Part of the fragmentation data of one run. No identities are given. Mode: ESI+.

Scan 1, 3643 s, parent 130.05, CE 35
[83.77,261] | [129.81,999]

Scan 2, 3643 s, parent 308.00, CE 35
[201.93,120] | [209.05,39] | [243.90,446]
[245.05,78] | [265.84,372] | [279.86,897]
[290.06,75] | [307.91,999]

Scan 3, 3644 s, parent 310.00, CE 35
[201.82,36] | [203.97,86] | [243.90,140]
[245.09,39] | [246.01,319] | [267.82,403]
[281.89,881] | [292.12,96] | [309.84,999]

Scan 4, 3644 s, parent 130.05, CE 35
[83.77,250] | [109.87,10] | [129.81,999]

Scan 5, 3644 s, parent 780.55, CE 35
[245.33,100] | [455.41,246] | [500.38,999]
[502.26,795] | [518.15,727] | [520.23,511]
[534.19,144] | [555.18,116] | [597.36,99]
[678.52,242] | [693.86,155] | [697.31,193]
[723.35,170] | [762.83,168]

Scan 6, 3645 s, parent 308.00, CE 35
[201.83,108] | [207.95,30] | [243.88,393]
[244.97,71] | [265.80,343] | [279.86,714]
[290.02,69] | [307.92,999]

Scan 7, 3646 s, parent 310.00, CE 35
[203.88,70] | [243.89,139] | [245.18,42]
[245.97,269] | [246.98,44] | [267.81,360]
[281.88,935] | [292.00,125] | [309.90,999]

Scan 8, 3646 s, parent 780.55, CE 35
[338.58,140] | [498.17,126] | [500.40,999]
[502.35,761] | [518.20,244] | [520.29,180]
[575.23,94] | [634.44,120] | [637.51,180]
[697.23,222] | [698.41,138] | [700.10,105]
[713.29,126] | [745.02,89]

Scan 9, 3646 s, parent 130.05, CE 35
[83.82,284] | [129.82,999]

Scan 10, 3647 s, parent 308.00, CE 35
[201.83,124] | [209.03,48] | [243.89,461]
[245.01,67] | [265.78,358] | [279.93,832]
[290.04,72] | [307.92,999]

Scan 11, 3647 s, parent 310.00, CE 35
[201.97,47] | [203.86,84] | [243.91,169]
[245.16,35] | [245.97,310] | [246.94,46]
[267.88,388] | [281.92,835] | [292.02,119]
[309.96,999]

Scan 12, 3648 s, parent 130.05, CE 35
[83.84,260] | [129.84,999]

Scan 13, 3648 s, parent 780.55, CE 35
[378.14,278] | [455.17,204] | [500.04,705]
[502.39,959] | [518.26,423] | [520.19,999]
[521.27,201] | [597.27,572] | [646.22,339]
[650.30,436] | [689.38,208] | [697.45,504]
[761.89,210] | [762.83,394]

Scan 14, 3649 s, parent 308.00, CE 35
[201.82,109] | [208.98,32] | [243.91,514]
[244.98,63] | [265.81,357] | [279.86,798]
[290.08,55] | [307.93,999]

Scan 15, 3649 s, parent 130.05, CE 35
[83.87,260] | [129.84,999]

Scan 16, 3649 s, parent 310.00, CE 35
[201.87,37] | [203.87,116] | [243.90,140]
[245.02,32] | [245.98,327] | [267.84,384]
[281.89,798] | [292.15,97] | [309.85,999]

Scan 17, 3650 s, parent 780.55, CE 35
[336.47,263] | [390.30,168] | [486.22,170]
[500.34,999] | [501.95,383] | [502.58,472]
[518.50,467] | [520.04,884] | [520.67,437]
[529.55,290] | [548.79,205] | [697.56,431]
[737.31,280] | [763.00,497]

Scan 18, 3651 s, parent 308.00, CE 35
[201.80,109] | [207.90,43] | [208.98,35]
[243.88,427] | [245.07,74] | [265.89,385]
[279.88,764] | [289.99,82] | [307.89,999]

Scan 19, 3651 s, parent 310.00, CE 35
[203.94,89] | [243.90,114] | [246.03,325]
[247.07,36] | [267.85,383] | [281.93,899]
[292.05,121] | [309.90,999]

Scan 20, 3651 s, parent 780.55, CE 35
[440.99,196] | [500.28,999] | [502.46,489]
[518.26,566] | [520.23,780] | [552.42,115]
[590.49,138] | [597.36,126] | [650.17,178]
[690.99,187] | [697.48,268] | [722.29,102]
[752.05,136] | [762.45,391]

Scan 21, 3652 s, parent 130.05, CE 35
[83.79,247] | [129.86,999]

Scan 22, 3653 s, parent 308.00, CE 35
[201.91,124] | [209.02,42] | [243.94,433]
[245.07,52] | [265.82,348] | [279.90,807]
[290.09,62] | [307.92,999]

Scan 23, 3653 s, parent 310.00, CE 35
[201.97,42] | [203.80,87] | [243.92,166]
[245.88,339] | [246.87,43] | [267.86,338]
[281.93,830] | [291.95,121] | [309.91,999]

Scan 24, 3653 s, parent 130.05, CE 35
[83.79,266] | [129.84,999]

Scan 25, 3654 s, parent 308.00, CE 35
[201.91,127] | [207.98,39] | [243.89,512]
[244.94,58] | [265.82,364] | [279.88,841]
[290.11,60] | [307.87,999]

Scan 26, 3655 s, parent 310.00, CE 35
[201.94,47] | [203.79,82] | [243.96,184]
[245.07,37] | [245.99,316] | [247.10,39]
[267.90,390] | [281.88,916] | [292.02,109]
[309.91,999]

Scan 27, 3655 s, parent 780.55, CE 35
[480.34,152] | [500.38,978] | [502.40,526]
[518.36,481] | [520.21,999] | [523.82,129]
[547.17,153] | [574.96,176] | [618.48,204]
[622.73,130] | [664.31,280] | [697.41,519]
[737.04,406] | [762.31,143]

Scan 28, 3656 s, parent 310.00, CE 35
[201.88,43] | [203.90,97] | [243.88,152]
[245.95,282] | [246.92,46] | [267.81,361]
[281.88,834] | [292.01,114] | [309.88,999]

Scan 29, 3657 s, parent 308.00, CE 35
[201.95,106] | [208.03,36] | [209.02,39]
[243.90,479] | [244.94,55] | [265.88,359]
[279.90,834] | [290.05,70] | [307.91,999]

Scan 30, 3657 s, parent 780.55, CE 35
[255.10,73] | [321.20,101] | [410.71,212]
[493.72,176] | [500.34,673] | [502.33,405]
[518.23,436] | [520.21,999] | [524.22,74]
[542.31,90] | [689.61,75] | [697.29,274]
[737.29,161] | [762.38,503]

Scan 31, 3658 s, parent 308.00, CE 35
[201.88,124] | [207.86,34] | [208.97,42]
[243.96,448] | [244.93,67] | [265.80,369]
[279.89,791] | [290.07,64] | [307.89,999]

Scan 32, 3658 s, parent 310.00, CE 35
[203.81,73] | [208.98,38] | [243.98,156]
[245.36,42] | [246.01,263] | [267.89,380]
[281.89,780] | [291.99,112] | [309.90,999]

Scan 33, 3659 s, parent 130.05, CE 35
[83.79,271] | [129.83,999]

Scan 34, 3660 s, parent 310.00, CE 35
[201.88,37] | [203.82,84] | [243.91,123]
[245.91,333] | [247.02,55] | [267.85,372]
[281.90,857] | [292.01,116] | [309.92,999]

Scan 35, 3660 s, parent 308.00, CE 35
[201.91,124] | [209.04,43] | [243.93,427]
[244.89,65] | [265.83,357] | [279.87,796]
[290.06,58] | [307.91,999]

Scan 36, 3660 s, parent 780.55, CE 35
[310.81,193] | [453.45,558] | [500.29,534]
[501.97,999] | [518.23,465] | [520.35,401]
[587.82,254] | [592.21,340] | [606.45,231]
[690.17,202] | [697.61,237] | [734.11,203]
[743.63,281] | [762.13,607]

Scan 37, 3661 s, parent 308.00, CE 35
[201.93,124] | [208.00,53] | [243.93,471]
[245.06,66] | [265.81,395] | [279.86,895]
[290.13,44] | [307.88,999]

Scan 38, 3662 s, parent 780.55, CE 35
[286.90,144] | [449.87,129] | [500.20,927]
[501.78,286] | [502.51,999] | [518.55,272]
[520.37,414] | [597.05,175] | [606.10,161]
[659.15,249] | [697.47,440] | [699.17,208]
[762.59,211] | [763.40,149]

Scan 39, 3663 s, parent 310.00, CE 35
[201.81,43] | [203.96,68] | [243.92,154]
[245.83,288] | [246.89,36] | [267.87,341]
[281.90,804] | [292.08,113] | [309.88,999]

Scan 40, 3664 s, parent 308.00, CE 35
[201.85,126] | [209.01,42] | [243.94,413]
[244.95,57] | [265.84,374] | [279.86,807]
[290.07,78] | [307.88,999]

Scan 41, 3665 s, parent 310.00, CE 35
[201.93,47] | [203.94,78] | [208.99,37]
[243.98,142] | [245.98,296] | [247.06,43]
[267.89,327] | [281.90,775] | [291.95,103]
[309.92,999]

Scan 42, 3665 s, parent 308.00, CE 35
[201.94,141] | [208.95,36] | [243.88,471]
[244.93,58] | [265.78,379] | [279.85,864]
[290.16,57] | [307.89,999]

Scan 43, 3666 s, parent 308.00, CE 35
[174.95,36] | [201.84,116] | [243.93,506]
[244.93,68] | [265.85,401] | [279.93,885]
[290.05,84] | [307.89,999]

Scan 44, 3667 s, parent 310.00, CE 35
[201.86,46] | [203.94,86] | [244.04,119]
[245.96,278] | [247.08,47] | [267.85,360]
[281.88,869] | [291.99,100] | [309.93,999]

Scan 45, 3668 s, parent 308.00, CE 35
[201.86,115] | [208.98,38] | [243.94,437]
[245.08,64] | [265.85,363] | [279.91,859]
[290.09,63] | [307.93,999]

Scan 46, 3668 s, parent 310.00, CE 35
[201.90,39] | [203.90,85] | [208.92,37]
[243.98,153] | [245.97,355] | [247.00,46]
[267.78,392] | [281.91,892] | [292.03,101]
[309.89,999]

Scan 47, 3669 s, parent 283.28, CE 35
[248.14,669] | [265.21,69] | [266.12,999]

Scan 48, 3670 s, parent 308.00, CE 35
[201.84,117] | [208.96,38] | [243.94,491]
[245.05,69] | [265.86,415] | [279.90,777]
[290.05,64] | [307.90,999]

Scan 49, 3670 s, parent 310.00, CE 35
[203.94,65] | [208.01,36] | [244.02,142]
[245.87,274] | [246.99,37] | [267.82,401]
[281.84,786] | [292.01,143] | [309.87,999]

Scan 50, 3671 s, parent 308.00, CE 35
[201.81,145] | [207.96,32] | [208.94,40]
[243.88,462] | [245.00,68] | [265.86,365]
[279.89,775] | [290.00,74] | [307.93,999]

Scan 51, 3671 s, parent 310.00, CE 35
[201.90,51] | [203.85,81] | [243.92,158]
[245.98,294] | [247.05,48] | [267.85,370]
[281.94,937] | [291.97,100] | [309.90,999]

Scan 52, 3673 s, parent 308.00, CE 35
[201.92,99] | [209.08,44] | [243.91,430]
[244.97,63] | [265.82,331] | [279.86,760]
[290.14,73] | [307.97,999]

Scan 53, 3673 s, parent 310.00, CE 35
[201.84,56] | [203.88,97] | [243.92,165]
[245.95,310] | [247.00,39] | [267.85,385]
[281.88,832] | [291.99,102] | [309.88,999]

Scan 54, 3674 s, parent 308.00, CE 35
[201.85,122] | [243.98,450] | [245.04,60]
[265.90,371] | [279.92,826] | [290.09,65]
[307.90,999]

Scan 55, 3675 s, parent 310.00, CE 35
[203.90,87] | [209.08,38] | [243.97,161]
[245.14,43] | [245.96,323] | [267.86,385]
[281.93,920] | [292.17,75] | [309.94,999]

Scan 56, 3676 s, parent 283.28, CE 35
[248.14,706] | [266.04,999]

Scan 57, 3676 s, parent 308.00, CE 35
[201.84,106] | [209.05,42] | [243.92,435]
[244.99,59] | [265.84,377] | [279.88,800]
[289.56,33] | [290.19,59] | [307.90,999]

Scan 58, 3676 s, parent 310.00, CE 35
[203.99,81] | [209.06,36] | [243.91,160]
[245.82,315] | [267.79,367] | [281.88,852]
[291.99,145] | [309.83,999]

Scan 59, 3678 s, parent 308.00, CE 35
[201.87,126] | [208.01,41] | [243.93,505]
[244.96,53] | [265.86,371] | [279.91,777]
[290.14,59] | [307.93,999]

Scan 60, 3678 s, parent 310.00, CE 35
[201.93,39] | [203.91,89] | [243.95,162]
[245.98,297] | [246.97,49] | [267.84,405]
[281.87,900] | [292.07,105] | [309.87,999]

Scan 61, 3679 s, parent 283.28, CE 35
[248.11,762] | [265.32,135] | [266.10,999]
[283.04,56]

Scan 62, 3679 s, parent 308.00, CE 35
[201.81,121] | [208.03,51] | [208.94,46]
[243.92,452] | [244.95,76] | [265.78,357]
[279.93,790] | [290.05,82] | [307.89,999]

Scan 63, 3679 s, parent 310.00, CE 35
[201.86,40] | [203.94,59] | [243.93,163]
[245.97,318] | [267.87,382] | [281.89,870]
[292.08,97] | [309.88,999]

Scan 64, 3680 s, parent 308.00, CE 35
[201.92,132] | [209.07,37] | [244.00,422]
[244.95,45] | [265.87,304] | [279.89,746]
[290.04,57] | [307.91,999]

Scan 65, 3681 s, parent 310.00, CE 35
[203.93,77] | [243.91,175] | [245.92,309]
[247.07,37] | [267.84,387] | [281.89,921]
[292.00,128] | [309.90,999]

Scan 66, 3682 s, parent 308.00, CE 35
[201.93,142] | [207.96,37] | [208.94,48]
[243.92,431] | [245.04,63] | [265.83,374]
[279.92,805] | [289.99,65] | [307.87,999]

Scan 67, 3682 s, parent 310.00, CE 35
[201.86,38] | [203.91,80] | [208.15,35]
[243.94,155] | [245.92,301] | [246.93,43]
[267.84,357] | [281.90,829] | [292.03,96]
[309.87,999]

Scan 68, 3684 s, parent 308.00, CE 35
[174.84,36] | [201.91,128] | [207.93,37]
[243.97,452] | [245.00,64] | [265.83,382]
[279.89,744] | [289.90,74] | [307.91,999]

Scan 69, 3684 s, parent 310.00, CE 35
[203.87,83] | [243.95,165] | [245.93,283]
[246.98,39] | [267.86,361] | [281.93,828]
[291.96,102] | [309.89,999]

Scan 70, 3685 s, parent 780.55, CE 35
[432.81,155] | [500.32,999] | [502.45,601]
[518.44,828] | [520.33,649] | [521.29,140]
[524.19,159] | [597.62,164] | [618.28,177]
[646.14,137] | [736.79,321] | [739.39,161]
[761.81,215] | [762.80,160]

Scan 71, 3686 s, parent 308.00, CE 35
[201.87,133] | [207.98,35] | [208.95,36]
[243.89,436] | [245.02,59] | [265.84,370]
[279.97,707] | [290.16,70] | [307.89,999]

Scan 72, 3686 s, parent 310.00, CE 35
[201.92,42] | [203.88,90] | [243.90,183]
[245.90,293] | [267.84,373] | [281.96,911]
[291.99,91] | [309.91,999]

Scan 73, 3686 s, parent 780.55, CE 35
[500.25,779] | [502.49,453] | [518.27,418]
[520.19,999] | [536.19,142] | [568.43,180]
[597.56,152] | [633.69,140] | [637.86,200]
[649.18,176] | [697.39,422] | [708.29,168]
[727.24,254] | [762.03,482]

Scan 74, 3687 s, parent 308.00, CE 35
[201.89,124] | [209.06,44] | [243.94,458]
[245.04,68] | [265.87,368] | [279.90,826]
[290.09,77] | [307.95,999]

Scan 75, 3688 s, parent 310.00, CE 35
[203.86,87] | [243.91,162] | [245.35,44]
[245.98,281] | [267.84,343] | [281.88,829]
[292.09,98] | [309.93,999]

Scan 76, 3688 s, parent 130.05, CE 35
[83.80,272] | [129.83,999]

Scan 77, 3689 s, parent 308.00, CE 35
[201.93,131] | [209.06,39] | [243.94,463]
[245.03,62] | [265.90,400] | [279.89,888]
[290.04,80] | [307.92,999]

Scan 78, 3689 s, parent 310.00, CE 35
[201.88,45] | [203.90,72] | [243.95,146]
[245.97,281] | [246.89,40] | [267.84,354]
[281.89,865] | [291.96,123] | [309.87,999]

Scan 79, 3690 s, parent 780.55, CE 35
[436.99,75] | [439.13,55] | [465.15,84]
[500.20,999] | [502.38,285] | [508.42,48]
[518.22,471] | [520.39,519] | [568.30,194]
[697.58,116] | [737.32,136] | [745.17,54]
[747.58,112] | [762.53,279]

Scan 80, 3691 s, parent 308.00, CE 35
[201.94,114] | [207.93,44] | [243.92,483]
[244.93,62] | [265.84,369] | [279.95,852]
[290.10,84] | [307.91,999]

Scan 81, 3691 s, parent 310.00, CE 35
[201.91,52] | [203.89,85] | [243.91,150]
[245.94,332] | [247.04,34] | [267.89,383]
[281.89,834] | [292.02,108] | [309.89,999]

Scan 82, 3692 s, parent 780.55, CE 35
[380.22,114] | [462.64,87] | [489.86,106]
[500.29,668] | [502.17,435] | [518.32,95]
[520.35,999] | [578.56,109] | [597.50,151]
[680.64,85] | [695.52,204] | [745.17,83]
[759.95,100] | [762.92,125]

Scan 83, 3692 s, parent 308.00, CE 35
[201.92,130] | [207.97,40] | [209.00,35]
[243.92,497] | [244.99,49] | [265.89,370]
[279.91,833] | [290.13,88] | [307.95,999]

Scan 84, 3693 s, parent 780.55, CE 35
[298.78,117] | [314.22,136] | [397.55,121]
[424.24,216] | [500.41,806] | [502.36,726]
[518.20,565] | [520.20,999] | [549.22,97]
[597.69,195] | [625.17,150] | [697.50,486]
[737.28,439] | [762.50,434]

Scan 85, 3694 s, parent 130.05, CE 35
[83.85,258] | [129.84,999]

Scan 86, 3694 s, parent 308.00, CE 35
[201.90,122] | [209.02,31] | [243.95,471]
[244.96,71] | [265.80,365] | [279.91,771]
[290.04,72] | [307.94,999]

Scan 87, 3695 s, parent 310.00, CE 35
[201.94,35] | [203.86,84] | [243.92,126]
[245.96,316] | [247.03,41] | [267.83,352]
[281.87,858] | [292.01,157] | [309.89,999]

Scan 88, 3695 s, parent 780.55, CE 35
[402.96,227] | [438.99,259] | [441.14,274]
[458.12,206] | [499.97,203] | [501.95,999]
[518.27,938] | [520.08,881] | [597.32,464]
[603.16,407] | [680.31,470] | [697.21,552]
[761.97,659] | [771.16,198]

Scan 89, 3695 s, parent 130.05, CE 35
[83.88,260] | [129.80,999]

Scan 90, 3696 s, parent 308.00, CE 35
[201.90,123] | [207.95,34] | [209.09,35]
[243.89,504] | [245.07,70] | [265.79,348]
[279.87,812] | [290.07,96] | [307.94,999]

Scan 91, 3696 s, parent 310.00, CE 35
[201.93,48] | [203.81,88] | [243.98,145]
[245.93,272] | [267.85,361] | [281.87,830]
[291.99,113] | [309.93,999]

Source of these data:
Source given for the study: Solanum lycopersicum
MS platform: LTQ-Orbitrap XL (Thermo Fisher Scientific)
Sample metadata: isolate: KTP001; organism: Solanum lycopersicum; tissue: fruit
Study: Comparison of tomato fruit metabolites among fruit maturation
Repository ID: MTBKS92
